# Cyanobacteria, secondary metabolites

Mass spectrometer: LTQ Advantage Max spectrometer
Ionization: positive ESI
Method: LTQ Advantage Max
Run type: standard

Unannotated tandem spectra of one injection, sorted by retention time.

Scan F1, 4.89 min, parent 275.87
             m/z  интенсивность %
        201.1562               18
        216.1678               23
        230.2163               15
        231.2379               21
        252.8364               56
        258.2645               50
        260.2776               26
        264.1343               18
        266.7932              100
        267.7784               21

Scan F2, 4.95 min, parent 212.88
             m/z  интенсивность %
         81.0649               12
        107.1210               18
        124.0351               14
        133.0087                9
        157.0397                8
        163.0784               28
        177.1018               23
        180.9706               13
        195.1165              100
        207.1078               10

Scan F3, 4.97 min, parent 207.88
             m/z  интенсивность %
        105.1044                6
        134.1193                7
        148.1012              100
        152.1240                6
        163.9282                5
        176.1986                6
        184.8724                8
        190.0546               20
        202.8043                6
        204.1214               13

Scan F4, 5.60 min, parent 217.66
             m/z  интенсивность %
        104.9053               21
        144.0582               25
        147.0092               49
        154.9700               69
        162.1207               29
        173.1119               55
        186.0045               33
        188.0778               23
        199.0594              100
        200.1662               30

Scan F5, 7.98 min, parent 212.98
             m/z  интенсивность %
         85.0138               11
         95.0670               16
        121.1511               34
        142.9375               21
        152.1218               20
        166.8374               26
        170.0889               13
        177.1834               64
        185.1318               14
        195.1448              100

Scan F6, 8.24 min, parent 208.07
             m/z  интенсивность %
         79.0207               18
        136.9636                9
        138.0610               28
        148.1559              100
        151.8583               21
        166.1706               12
        180.2109               31
        185.9500               17
        190.2029               49
        198.9341               16

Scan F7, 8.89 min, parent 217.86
             m/z  интенсивность %
        121.0365               27
        132.0917               20
        147.1824               19
        155.9204               28
        157.0366               18
        175.0680               22
        190.2012               53
        200.1646              100
        203.2509               20
        214.1387               42

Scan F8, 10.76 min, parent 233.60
             m/z  интенсивность %
        104.9618               52
        122.0104               15
        132.8356               23
        151.0420               15
        177.1422               12
        204.8825               15
        214.8460              100
        216.2361               22
        218.8641               39
        224.2225               14

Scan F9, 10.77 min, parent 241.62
             m/z  интенсивность %
        167.1711               25
        170.8314               54
        209.1712              100
        213.0336               31
        214.2324               47
        218.9845               43
        223.1551               49
        225.2551               30
        226.0514               29
        232.2463               59

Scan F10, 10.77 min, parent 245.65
             m/z  интенсивность %
        100.0594               31
        150.9609               18
        176.0394               23
        186.1620               11
        200.0346               22
        213.0373               11
        216.8034               23
        227.1562              100
        228.2696               18
        233.7331               22

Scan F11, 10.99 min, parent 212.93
             m/z  интенсивность %
        139.1596                9
        145.0596               14
        170.1935               14
        171.0818              100
        184.8872               16
        190.9800               25
        195.1338               57
        200.8262               40
        208.7843               25
        210.2688               14

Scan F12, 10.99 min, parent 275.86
             m/z  интенсивность %
        104.9579               39
        142.9621               41
        146.9970               49
        197.0445               33
        206.1202               53
        229.2540               37
        244.1177               71
        247.0248               28
        258.1512              100
        266.2999               50

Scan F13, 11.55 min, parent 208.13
             m/z  интенсивность %
        109.9224                6
        120.9921               13
        138.1636              100
        148.0337               17
        159.0350                5
        179.7865                7
        184.8732                7
        189.9402               16
        199.0343               11
        205.1790                6

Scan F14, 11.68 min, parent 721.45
             m/z  интенсивность %
        595.2099               12
        612.7123               10
        613.4265               34
        630.8123               13
        631.4194               82
        649.2378               94
        667.3217               89
        685.2548               75
        702.5358               12
        703.3873              100

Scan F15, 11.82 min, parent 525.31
             m/z  интенсивность %
        320.9890                9
        346.1066                8
        370.0566                9
        372.3224               10
        394.2185                7
        412.1676                4
        451.1301                6
        452.0332               10
        506.3124               10
        507.1163              100

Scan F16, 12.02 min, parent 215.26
             m/z  интенсивность %
         94.9648               16
        123.1074               10
        131.1328               12
        139.0407               18
        145.1101               36
        158.9624               85
        173.0531               29
        187.0085               73
        197.2096              100
        203.0668               19

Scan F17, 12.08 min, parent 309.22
             m/z  интенсивность %
        136.9953               10
        237.2081                3
        239.0464                2
        255.2474                5
        261.0652                3
        263.2286                5
        264.9874                3
        273.1922               32
        291.1352              100
        299.9841                4

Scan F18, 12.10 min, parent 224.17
             m/z  интенсивность %
        126.0980               17
        168.0244               70
        177.8503               27
        181.8861               11
        188.1852               12
        192.0638               14
        196.2253               30
        205.9783              100
        210.8210               20
        215.1384               14

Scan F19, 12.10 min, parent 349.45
             m/z  интенсивность %
        233.0824               21
        251.1029               11
        261.2346                6
        279.1358               24
        305.1087               13
        313.3039               10
        317.1898                9
        331.1772              100
        332.2491               19
        340.2068                7

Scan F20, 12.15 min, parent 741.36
             m/z  интенсивность %
        615.4401               17
        650.8621               13
        651.4810               28
        669.1919              100
        686.7427               31
        687.4058               76
        704.6149               32
        705.2743               99
        722.1803               26
        723.3683               76

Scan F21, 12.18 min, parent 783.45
             m/z  интенсивность %
        657.1708               18
        675.3691               32
        693.4969               25
        710.8063               13
        711.5205               25
        729.3446               50
        746.8284               19
        747.4427               54
        764.6625               21
        765.4669              100

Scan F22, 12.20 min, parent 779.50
             m/z  интенсивность %
        617.4189               12
        635.3082               12
        653.4117               26
        671.4448               51
        689.3949               49
        707.2341               59
        725.4557               43
        743.2874               71
        760.5900               15
        761.3469              100

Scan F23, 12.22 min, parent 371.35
             m/z  интенсивность %
        255.0779               16
        281.2177               16
        313.2122               13
        314.6986               13
        335.3452               27
        336.4022               19
        339.1866               18
        353.0901              100
        354.2228               32
        362.1837               71

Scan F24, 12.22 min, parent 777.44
             m/z  интенсивность %
        615.4805                5
        633.4192               12
        651.1846               26
        669.2576               52
        687.2800               59
        705.3260               40
        723.2548               53
        741.2775               64
        758.6920                6
        759.3085              100

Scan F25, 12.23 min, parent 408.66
             m/z  интенсивность %
        336.3419                7
        349.2339               15
        358.4155              100
        373.3502               16
        381.4281               14
        382.3873               16
        390.3571               30
        391.2759               20
        399.3792               21
        400.2218                8

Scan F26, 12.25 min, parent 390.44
             m/z  интенсивность %
        240.2312                8
        277.1968               13
        329.9980                9
        358.0634               13
        361.2997                7
        362.7892               42
        364.3742                8
        372.2463              100
        373.3513               99
        380.6900               91

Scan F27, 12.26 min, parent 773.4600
             m/z  интенсивность %
        411.6595               18
        472.4171               21
        629.7488               19
        659.2374               37
        705.0731               20
        717.6479               29
        738.1904               22
        754.1724               38
        755.2742              100
        756.2164               39

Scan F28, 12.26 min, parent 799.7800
             m/z  интенсивность %
        655.5280                8
        656.5566                3
        671.5746                2
        699.5764              100
        700.4989               33
        755.5243                3
        781.6003               18
        782.6161                6

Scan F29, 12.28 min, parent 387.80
             m/z  интенсивность %
        202.2157               28
        267.1956               21
        275.1666               27
        351.2458               14
        355.2376               24
        356.4247               16
        360.3820               18
        369.2949              100
        370.2430               42
        378.1151               17

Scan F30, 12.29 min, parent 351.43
             m/z  интенсивность %
        190.1082                5
        195.1574                4
        235.2032               24
        253.2003               13
        281.0880               38
        282.2308                8
        315.2665                7
        333.1683              100
        334.2286               13
        342.3476                7

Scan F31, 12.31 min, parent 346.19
             m/z  интенсивность %
        203.1586               22
        230.2237               15
        231.1765               29
        293.2883               13
        300.1650               10
        314.0086               27
        318.3140               10
        328.2604              100
        336.7421               12
        338.9264               10

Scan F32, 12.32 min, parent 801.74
             m/z  интенсивность %
        656.5842                5
        673.5089               14
        699.7505               13
        700.6035               49
        701.5870               14
        765.5897               11
        766.7471                5
        782.6763               11
        783.6311              100
        784.6477               42

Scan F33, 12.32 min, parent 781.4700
             m/z  интенсивность %
        672.3229               24
        690.3875               43
        691.5056               24
        708.4228               38
        726.0997               40
        727.3927               38
        744.2697               64
        745.2130               37
        762.3674              100
        763.3817               62

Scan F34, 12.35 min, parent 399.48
             m/z  интенсивность %
        340.3896               20
        349.6520               24
        363.0507               50
        364.3064               24
        367.3137               20
        372.4513               29
        381.0946               80
        382.2910              100
        390.0935               61
        391.2249               21

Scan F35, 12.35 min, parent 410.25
             m/z  интенсивность %
        352.1576                8
        355.6847                6
        359.9709               13
        360.9814                4
        364.9722               17
        373.9394               67
        382.9009               99
        391.9324              100
        392.9851                5
        401.0005               40

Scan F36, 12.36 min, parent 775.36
             m/z  интенсивность %
        559.2696               15
        613.3466               17
        631.2055               32
        667.3353               24
        685.2982               27
        703.2104               28
        721.1516               38
        739.3427               39
        756.6150               18
        757.2230              100

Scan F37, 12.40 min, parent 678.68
             m/z  интенсивность %
        351.2394               60
        367.3289               26
        368.2917               26
        588.0573               42
        606.3704               37
        624.3425               37
        642.1608               69
        643.2747               29
        660.2993              100
        661.3906               69

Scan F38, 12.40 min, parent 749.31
             m/z  интенсивность %
        420.9658                4
        605.3726                8
        623.2916               18
        641.2680               39
        659.2097               67
        677.1873               70
        694.5796               10
        695.3651               67
        713.2581               85
        731.2028              100

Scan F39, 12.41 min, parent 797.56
             m/z  интенсивность %
        653.4015               15
        669.4993               10
        670.8847                9
        671.5607               46
        672.4723               10
        753.5782               15
        761.5587               23
        779.0737               42
        779.6846              100
        780.6853               50

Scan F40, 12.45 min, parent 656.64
             m/z  интенсивность %
        344.2895               22
        523.3839               18
        539.2837               22
        613.1383               46
        620.1592               25
        621.4735               34
        624.4696               21
        637.7822               58
        638.4542              100
        639.2604               82

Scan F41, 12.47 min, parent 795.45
             m/z  интенсивность %
        609.4025               11
        669.1473               12
        687.3136               28
        705.3324               28
        723.3655               45
        741.2709               36
        751.9122               11
        759.3094               73
        776.8021               34
        777.5752              100

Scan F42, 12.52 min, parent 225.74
             m/z  интенсивность %
        100.0315               37
        169.1328               55
        170.1236               52
        192.9016               32
        197.1626               37
        205.8040               39
        207.2070               91
        208.2637              100
        209.8477               58
        222.0057               34

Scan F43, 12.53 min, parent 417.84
             m/z  интенсивность %
        334.3588                4
        343.2102               14
        343.8569                8
        381.4032               26
        390.4668               41
        391.3365                7
        399.3820              100
        400.3866               14
        408.4315               98
        409.4330               14

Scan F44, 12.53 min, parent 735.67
             m/z  интенсивность %
        591.3649                9
        608.9985                9
        609.6236                7
        626.6101                7
        627.2303               38
        645.3835               58
        663.2012               68
        681.2061               67
        699.2277               74
        717.2311              100

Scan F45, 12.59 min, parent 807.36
             m/z  интенсивность %
        663.1708                9
        680.6685                9
        681.3065               29
        699.2280               46
        717.2357               66
        735.3049               66
        753.3456               54
        771.3173               69
        788.6047               19
        789.3247              100

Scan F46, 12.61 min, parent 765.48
             m/z  интенсивность %
        621.3486               24
        639.4235               31
        657.1782               68
        674.7136               11
        675.3761               61
        693.2048               79
        711.2811               78
        729.3197               94
        746.7122               31
        747.3556              100

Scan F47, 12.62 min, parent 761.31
             m/z  интенсивность %
        653.2032               54
        671.0961              100
        688.5554               23
        689.3752               71
        706.4879               24
        707.2821               80
        724.6532               40
        725.3503               91
        742.4344               55
        743.3003               99

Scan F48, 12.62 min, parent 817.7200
             m/z  интенсивность %
        717.6279                8
        718.7078                4
        755.6080                9
        756.6180                5
        773.6326               21
        774.6700               10
        781.5656                9
        782.7465                7
        799.5770              100
        800.5964               29

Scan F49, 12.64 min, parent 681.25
             m/z  интенсивность %
        340.2374               35
        453.2979              100
        566.2836               85
        635.9379                9
        638.4982                9
        643.8179               12
        649.3713                9
        661.9171               14
        662.6830               12
        663.4459               56

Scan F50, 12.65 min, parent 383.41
             m/z  интенсивность %
        251.2437                9
        279.2355                9
        307.0923               14
        338.1212               15
        347.1252               65
        351.1309               13
        365.1606              100
        366.4252               14
        368.2832               11
        373.9882               42

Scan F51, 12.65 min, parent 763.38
             m/z  интенсивность %
        655.4146               36
        673.2460               78
        690.2241               37
        691.2608               77
        708.3094               36
        709.2622               69
        726.2633               41
        727.2938               71
        744.2349               62
        745.2908              100

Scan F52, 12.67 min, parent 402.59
             m/z  интенсивность %
        328.3408                3
        335.1792               14
        335.9346                4
        353.3224                4
        371.2939                2
        375.2758               29
        375.9126                8
        384.4106              100
        385.3491                2
        393.3585               78

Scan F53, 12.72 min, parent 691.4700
             m/z  интенсивность %
        547.4221                6
        564.9536                4
        565.5593                9
        583.3073               23
        600.6559                4
        601.2808               68
        619.2024               87
        637.2236               84
        655.1998               76
        673.2175              100

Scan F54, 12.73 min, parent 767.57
             m/z  интенсивность %
        622.3576               10
        640.3010               22
        658.3073               28
        676.2190               46
        694.2040               58
        712.2559               57
        730.2556               73
        731.3099                9
        748.2520              100
        749.3900               16

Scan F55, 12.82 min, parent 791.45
             m/z  интенсивность %
        409.2418               13
        615.3632               16
        678.5570               14
        727.8037               18
        728.7758               44
        729.5079               22
        754.0693               18
        755.1814               32
        772.6823              100
        773.4827               44

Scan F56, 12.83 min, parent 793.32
             m/z  интенсивность %
        493.4901               19
        594.2620               22
        677.5713               17
        679.1594               18
        693.6122               34
        720.4639               23
        757.6749               33
        761.3168               25
        774.3986              100
        775.3741               36

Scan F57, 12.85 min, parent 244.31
             m/z  интенсивность %
        104.9421               20
        106.0265               31
        158.8209               19
        170.2211               37
        174.0864               23
        182.2308               19
        188.0334               22
        209.2162               24
        226.0239              100
        230.8077               32

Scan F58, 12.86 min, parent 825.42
             m/z  интенсивность %
        389.2843                6
        680.2470                6
        698.2285               23
        716.2643               23
        734.2910               18
        752.2838               20
        770.3820               15
        788.2406               35
        806.4243               63
        807.5072              100

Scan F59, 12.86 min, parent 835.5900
             m/z  интенсивность %
        691.3298                3
        709.3940                6
        727.3734                7
        744.8721                3
        745.4767                6
        763.2766               12
        781.4802                4
        799.4755               11
        816.8119               16
        817.6068              100

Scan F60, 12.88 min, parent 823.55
             m/z  интенсивность %
        389.2433               27
        696.8824               13
        715.3445               20
        733.2839               24
        751.3134               26
        769.4254               41
        787.2178               35
        805.1759               83
        805.7893              100
        806.6649               14
